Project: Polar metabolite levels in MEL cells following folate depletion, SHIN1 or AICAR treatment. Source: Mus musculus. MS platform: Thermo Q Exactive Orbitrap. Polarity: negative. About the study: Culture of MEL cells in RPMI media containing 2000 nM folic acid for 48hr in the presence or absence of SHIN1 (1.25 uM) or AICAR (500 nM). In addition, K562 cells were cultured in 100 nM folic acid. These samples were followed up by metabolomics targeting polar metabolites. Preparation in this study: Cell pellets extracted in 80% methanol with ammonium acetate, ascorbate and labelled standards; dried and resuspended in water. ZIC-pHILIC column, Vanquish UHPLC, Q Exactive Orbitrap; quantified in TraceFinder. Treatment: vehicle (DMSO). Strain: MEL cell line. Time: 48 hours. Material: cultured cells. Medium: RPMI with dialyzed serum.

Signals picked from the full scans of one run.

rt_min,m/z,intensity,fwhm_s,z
11.15,128.035,1.3e6,57,-
11.15,422.992,1.1e6,34,-
11.19,176.020,1.3e7,14,1
11.19,104.035,9.8e6,14,1
11.19,87.008,1.3e6,32,-
11.23,134.047,3.0e6,23,-
11.23,392.028,1.2e6,11,-
11.31,117.019,1.4e6,25,-
11.31,163.024,1.2e6,32,-
11.34,135.025,1.8e6,11,-
11.38,351.037,2.4e6,46,-
11.38,259.022,1.3e6,14,1
11.42,425.080,2.9e6,11,1
11.46,75.009,2.2e6,7,-
11.46,184.985,1.9e6,16,-
11.54,118.998,2.9e7,14,1
11.54,335.006,2.0e7,14,1
11.54,334.010,4.9e6,14,-
11.54,246.990,2.0e6,11,-
11.73,88.988,3.0e6,9,-
11.73,338.066,2.9e6,14,1
11.80,304.995,1.1e6,16,1
11.84,165.040,4.2e6,14,1
11.84,209.030,3.3e6,14,1
11.84,313.003,2.0e6,14,1
11.84,336.057,1.8e6,25,1
11.84,158.009,1.2e6,14,1
11.84,166.975,1.0e6,12,-
11.88,307.011,1.1e6,14,1
11.92,88.988,5.3e7,14,1
11.92,220.939,1.1e7,11,1
11.92,298.916,3.9e6,9,-
11.92,148.954,2.1e6,11,-
11.92,308.072,1.3e6,11,-
11.92,233.011,1.2e6,14,1
11.96,611.146,1.8e7,11,1
11.96,305.068,8.6e6,11,2
11.96,210.972,3.4e6,16,1
11.96,617.153,2.5e6,11,1
11.96,270.938,1.5e6,16,-
11.99,288.949,3.0e6,16,-
11.99,103.003,1.1e6,16,-
12.03,204.999,1.4e6,14,1
12.11,96.960,3.2e6,12,-
12.15,194.927,1.7e6,9,-
12.15,174.040,1.7e6,14,1
12.19,482.961,1.3e7,14,1
12.19,504.929,4.2e6,12,1
12.19,251.961,3.2e6,14,2
12.19,423.022,2.3e6,9,-
12.23,173.009,5.2e6,14,1
12.23,129.019,2.4e6,14,1
12.26,191.019,6.6e7,21,1
12.26,338.988,1.2e7,16,1
12.26,111.009,4.5e6,19,1
12.26,294.993,2.4e6,26,1
12.30,372.970,2.1e6,26,1
12.30,360.057,1.0e6,21,1
12.42,319.030,1.8e6,30,1
12.46,354.061,2.9e6,12,1
12.50,481.977,4.0e6,16,1
12.50,251.469,2.2e6,14,2
12.50,337.041,1.2e6,14,1
12.61,390.068,1.1e7,19,1
12.85,344.026,5.6e6,16,1
12.85,94.980,4.2e6,7,-
12.89,304.060,1.9e6,14,1
12.96,259.009,9.5e5,19,1
13.03,116.983,6.5e6,21,1
13.03,334.041,2.2e6,22,1
13.10,320.026,1.9e6,10,1
13.13,521.983,2.6e6,15,1
13.13,543.951,1.5e6,16,1
13.25,94.980,3.9e6,21,-
13.35,347.026,2.2e6,16,1
13.57,94.980,3.6e6,4,-
13.62,127.003,2.5e6,13,1
13.62,189.004,1.1e6,12,1
13.72,94.980,4.0e6,18,-
13.82,94.980,4.0e6,7,-
13.87,173.009,1.6e6,74,-
13.89,173.104,9.0e6,21,1
13.89,131.082,1.4e6,19,1
13.99,94.980,4.3e6,13,-
13.99,183.112,1.9e6,19,-
13.99,172.958,1.8e6,234,-
14.04,94.980,3.8e6,6,-
14.24,94.981,3.5e6,10,-
14.56,94.980,3.7e6,34,-
14.69,299.004,2.7e6,19,1
14.89,194.906,1.2e6,70,-
15.16,94.980,3.4e6,9,-
15.46,94.980,3.6e6,24,-
15.93,94.980,3.3e6,14,-
16.43,94.980,3.6e6,6,-
16.51,94.980,3.5e6,26,-
16.88,94.980,3.3e6,20,-
16.91,194.906,1.2e6,6,-
17.38,100.985,1.5e6,12,-
17.43,94.980,3.3e6,8,-
17.51,100.985,5.8e6,7,-
17.58,94.980,3.4e6,20,-
17.85,188.939,4.7e7,27,-
17.85,122.967,3.6e7,30,1
17.87,206.949,1.4e7,28,1
17.87,140.978,1.2e7,33,-
17.87,166.957,7.8e6,16,1
17.87,144.975,3.5e6,36,1
17.87,930.691,3.2e6,17,1
17.87,401.369,1.9e6,18,1
17.87,526.827,1.2e6,17,-
17.89,228.931,7.2e7,26,1
17.89,400.867,5.6e7,20,1
17.89,162.960,5.3e7,27,1
17.89,334.896,5.0e7,23,1
17.89,294.903,3.7e7,23,1
17.89,100.985,2.3e7,20,1
17.89,367.882,2.2e7,18,1
17.89,440.860,2.0e7,20,1
17.89,268.924,1.8e7,23,1
17.89,612.798,1.4e7,18,1
17.89,506.831,1.1e7,20,1
17.89,824.727,7.2e6,17,1
17.89,312.914,6.8e6,24,1
17.89,546.823,6.6e6,20,1
17.89,718.762,4.8e6,17,1
17.89,665.779,4.3e6,16,1
17.89,632.794,4.1e6,16,1
17.89,685.777,3.9e6,16,-
17.89,559.814,3.6e6,16,1
17.89,314.899,2.8e6,18,1
17.89,738.758,2.4e6,16,1
17.89,771.746,2.1e6,14,1
17.89,348.387,2.0e6,18,2
17.89,453.849,1.6e6,17,1
17.89,96.988,1.5e6,33,-
17.89,791.742,1.5e6,17,1
17.89,877.710,1.0e6,14,1
17.89,844.725,1.0e6,16,1
17.92,347.885,2.0e7,20,1
17.92,579.810,3.5e6,16,1
17.92,368.383,1.8e6,20,2
17.92,189.942,1.1e6,26,-
17.92,272.921,9.6e5,24,-
17.94,166.957,7.6e6,14,-
17.94,184.968,6.5e6,34,1
17.96,100.985,2.4e7,10,-
17.96,673.768,1.1e6,16,-
17.99,80.012,1.4e6,31,-
17.99,693.764,1.0e6,16,1
18.01,620.785,1.2e6,13,1
18.01,640.780,1.1e6,14,1
18.04,408.854,4.2e6,16,1
18.04,375.869,3.4e6,16,1
18.04,342.883,1.2e6,13,1
18.06,355.872,3.7e6,13,1
18.06,628.771,2.2e6,14,1
18.06,562.799,1.5e6,14,1
18.06,840.703,1.2e6,14,1
18.06,734.736,9.7e5,13,1
18.08,456.834,4.1e6,14,1
18.08,522.805,2.6e6,13,1
18.11,416.841,8.1e6,13,1
18.13,350.870,7.9e6,14,1
18.13,363.859,1.1e6,11,1
18.13,383.856,9.9e5,11,1
18.15,244.905,1.3e7,16,1
18.15,310.877,8.5e6,16,1
18.15,178.934,2.7e6,17,-
18.15,538.779,1.3e6,11,1
18.15,284.898,1.2e6,16,-
18.15,644.745,9.6e5,10,1
18.18,432.815,3.6e6,11,1
18.18,472.808,1.7e6,10,1
18.18,424.828,9.6e5,9,1
18.20,204.913,1.8e7,17,1
18.20,366.844,3.5e6,11,1
18.23,138.941,8.4e6,19,1
18.23,326.851,4.9e6,12,1
18.23,182.931,3.0e6,19,1
18.23,448.789,1.8e6,10,1
18.23,156.952,1.8e6,20,-
18.23,488.781,9.4e5,10,-
18.25,260.879,6.6e6,13,1
18.25,200.942,1.5e6,20,-
18.27,72.970,3.3e6,10,-
18.27,382.818,1.8e6,13,1
18.30,342.825,2.8e6,13,1
18.30,464.763,1.1e6,12,1
18.32,220.887,1.2e7,17,1
18.32,276.853,3.9e6,16,1
18.32,398.792,1.1e6,13,1
18.37,358.799,1.7e6,16,1
18.40,72.970,4.0e6,7,-
18.40,154.915,2.9e6,19,1
18.42,116.959,1.8e7,26,1
18.42,236.861,7.6e6,18,1
18.42,160.949,5.4e6,25,1
18.42,198.905,2.7e6,19,1
18.42,95.986,1.6e6,25,1
18.42,292.827,1.5e6,15,1
18.42,139.975,1.2e6,19,-
18.42,336.817,1.0e6,15,1
18.54,72.970,2.9e6,12,-
18.62,72.970,3.3e6,15,-
18.62,94.980,2.7e6,13,-
19.24,94.980,2.6e6,9,-
19.52,94.980,2.4e6,28,-
20.02,94.980,2.5e6,36,-
20.17,94.980,2.5e6,7,-
20.47,94.980,2.6e6,18,-
20.69,94.980,2.6e6,15,-
